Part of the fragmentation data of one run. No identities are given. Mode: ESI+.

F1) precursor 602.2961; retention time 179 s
70.064:16; 116.075:19; 120.085:9; 167.081:9; 217.134:100; 229.149:10; 245.129:28; 263.137:18; 277.157:12; 312.135:11; 321.245:8; 340.127:38; 360.193:17; 390.165:9

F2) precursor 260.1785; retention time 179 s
120.075:27; 147.079:22; 159.068:76; 160.075:30; 162.054:20; 172.080:35; 175.062:100; 186.087:33; 187.097:19; 188.071:18; 200.114:21; 227.135:20; 228.184:19; 258.161:19

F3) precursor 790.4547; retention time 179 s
155.082:18; 229.155:44; 230.145:11; 233.132:12; 234.134:9; 245.130:8; 252.139:7; 261.127:16; 286.175:24; 383.228:100; 384.230:30; 408.191:12; 530.304:13; 531.307:9

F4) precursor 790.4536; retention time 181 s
120.080:15; 155.083:10; 217.130:16; 229.156:95; 230.157:10; 233.130:19; 245.129:16; 261.122:28; 286.175:23; 383.229:100; 384.230:23; 390.182:11; 408.198:11; 530.297:9

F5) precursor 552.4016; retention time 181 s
70.068:9; 86.098:9; 183.150:40; 184.144:15; 190.047:9; 211.145:64; 226.109:11; 227.107:11; 229.154:100; 244.128:10; 303.093:12; 306.212:10; 324.231:13; 379.997:9

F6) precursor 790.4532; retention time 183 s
136.076:8; 155.082:20; 217.139:8; 229.156:70; 230.155:10; 233.130:29; 261.125:19; 286.176:31; 287.187:9; 383.228:100; 384.232:22; 408.197:17; 530.298:15; 562.254:9

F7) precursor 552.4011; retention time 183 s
86.096:5; 155.077:5; 155.156:4; 168.012:5; 183.151:38; 211.146:61; 229.154:100; 245.135:4; 285.071:4; 306.208:7; 322.160:4; 324.227:10; 342.244:12; 439.296:6

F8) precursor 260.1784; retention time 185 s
101.017:10; 107.050:13; 132.047:10; 146.068:16; 159.070:43; 160.069:12; 162.051:17; 175.064:100; 176.070:9; 184.075:10; 186.096:14; 196.086:9; 198.088:10; 242.150:12

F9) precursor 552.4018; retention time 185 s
87.100:5; 126.053:4; 183.153:11; 211.144:56; 212.149:7; 213.141:4; 217.143:6; 229.157:100; 230.160:16; 274.925:5; 312.115:4; 325.241:4; 396.842:5; 466.013:5

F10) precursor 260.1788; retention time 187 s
116.055:9; 146.063:11; 147.071:13; 156.079:11; 158.060:8; 158.116:10; 159.069:51; 162.059:12; 172.078:16; 175.062:100; 176.068:13; 186.092:31; 188.076:15; 258.149:19

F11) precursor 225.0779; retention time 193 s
130.048:6; 146.068:6; 152.044:7; 153.041:16; 170.063:16; 171.061:6; 178.027:9; 179.062:100; 180.062:14; 181.045:5; 197.069:32; 198.082:6; 207.057:45; 208.057:14

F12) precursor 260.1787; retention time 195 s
130.070:28; 144.041:22; 146.062:48; 147.071:26; 158.059:65; 159.066:73; 162.059:21; 172.081:28; 175.063:100; 176.070:44; 186.091:77; 188.070:29; 189.076:17; 200.104:40

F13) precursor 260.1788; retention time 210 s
144.047:9; 146.062:18; 147.069:33; 158.063:8; 159.069:100; 160.072:18; 162.055:20; 172.075:18; 173.083:6; 175.064:89; 176.071:20; 186.091:26; 188.072:21; 258.153:14

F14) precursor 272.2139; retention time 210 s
103.052:14; 107.082:14; 147.094:16; 159.067:51; 160.074:15; 172.075:36; 181.078:18; 184.075:52; 185.084:17; 188.075:15; 189.081:13; 202.103:12; 256.166:15; 270.190:100

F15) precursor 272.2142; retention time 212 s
145.053:11; 156.078:15; 158.051:12; 159.068:100; 160.072:29; 169.079:10; 172.072:15; 173.080:17; 175.057:18; 184.071:30; 185.080:24; 186.096:14; 197.078:10; 270.185:54

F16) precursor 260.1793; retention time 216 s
146.060:14; 147.070:26; 158.061:13; 159.070:85; 160.069:16; 162.055:15; 172.076:34; 175.064:100; 176.068:15; 184.073:10; 186.092:47; 188.069:23; 198.092:14; 258.155:12

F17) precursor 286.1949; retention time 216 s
93.058:17; 123.115:14; 146.060:17; 147.071:14; 159.066:26; 172.076:31; 175.065:47; 176.062:19; 183.068:13; 184.079:24; 186.086:21; 198.091:100; 199.098:28; 270.189:26

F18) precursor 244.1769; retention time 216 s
103.058:22; 120.086:24; 146.056:22; 147.064:23; 159.066:100; 168.086:26; 172.081:51; 173.087:40; 175.062:33; 176.070:25; 184.075:92; 185.089:35; 186.059:32; 242.151:29

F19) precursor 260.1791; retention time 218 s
130.064:9; 146.059:13; 147.066:25; 158.061:18; 159.069:80; 160.074:10; 162.056:9; 172.076:20; 173.089:8; 175.063:100; 176.068:10; 186.088:18; 188.072:15; 198.093:14

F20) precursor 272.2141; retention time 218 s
145.048:14; 158.060:11; 159.068:87; 160.076:27; 172.079:63; 175.057:10; 183.065:12; 184.073:50; 185.084:42; 198.091:14; 199.097:22; 200.096:10; 202.103:17; 270.185:100

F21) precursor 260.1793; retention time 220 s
146.059:8; 147.068:28; 158.061:34; 159.068:100; 162.057:32; 172.075:31; 175.064:92; 176.067:15; 184.072:17; 186.090:23; 188.069:15; 198.092:11; 199.096:7; 258.151:7

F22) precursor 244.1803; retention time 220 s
92.058:9; 119.068:9; 140.998:8; 144.041:7; 153.075:7; 159.069:100; 160.069:15; 168.078:10; 172.082:19; 173.081:10; 175.059:19; 186.088:14; 202.085:7; 242.160:10

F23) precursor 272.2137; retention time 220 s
82.980:13; 155.069:9; 159.068:63; 160.064:10; 168.082:12; 172.074:58; 173.081:25; 175.064:37; 184.078:65; 185.087:59; 186.088:25; 187.097:15; 199.088:11; 270.186:100

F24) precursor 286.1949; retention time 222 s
146.060:42; 158.059:55; 159.068:89; 162.051:52; 172.077:68; 173.081:25; 175.064:54; 176.073:42; 184.074:96; 185.071:27; 188.071:47; 198.092:74; 212.103:23; 270.182:100

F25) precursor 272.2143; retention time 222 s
144.049:9; 159.067:84; 160.074:21; 161.046:9; 162.055:11; 168.082:11; 172.077:48; 175.060:10; 184.079:32; 185.082:43; 186.088:22; 202.112:13; 228.136:11; 270.183:100

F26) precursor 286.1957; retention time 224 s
143.094:21; 158.055:24; 159.071:100; 162.057:46; 172.075:65; 175.060:51; 176.076:26; 183.063:33; 184.072:35; 185.084:37; 188.074:34; 188.844:20; 198.095:71; 270.181:94

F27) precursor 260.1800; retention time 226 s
147.067:9; 158.059:18; 159.069:100; 160.072:13; 162.055:21; 163.058:6; 172.075:31; 173.081:6; 175.062:52; 176.070:12; 186.092:32; 188.070:9; 198.092:6; 200.104:5

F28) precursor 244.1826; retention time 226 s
115.061:11; 120.043:13; 159.068:100; 160.080:12; 162.059:15; 169.095:10; 172.077:49; 173.084:15; 175.062:34; 185.068:16; 196.989:12; 198.091:12; 215.146:15; 242.157:11

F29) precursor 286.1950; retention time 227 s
146.067:19; 158.059:38; 159.072:69; 172.080:46; 175.064:59; 176.068:37; 183.068:38; 184.077:71; 185.087:21; 186.060:41; 198.092:100; 212.107:30; 224.110:20; 270.186:96

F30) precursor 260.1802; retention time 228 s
144.044:5; 147.069:7; 158.061:13; 159.069:100; 160.071:12; 162.056:19; 172.077:24; 173.080:7; 175.064:37; 176.068:12; 186.092:30; 187.094:5; 188.072:7; 200.108:5

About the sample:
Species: Pseudomonas aeruginosa
MS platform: microTOF LC
Sample: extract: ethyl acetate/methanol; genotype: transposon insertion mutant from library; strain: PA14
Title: P aeruginosa PA14 transposon library ethyl acetate/methanol extractions
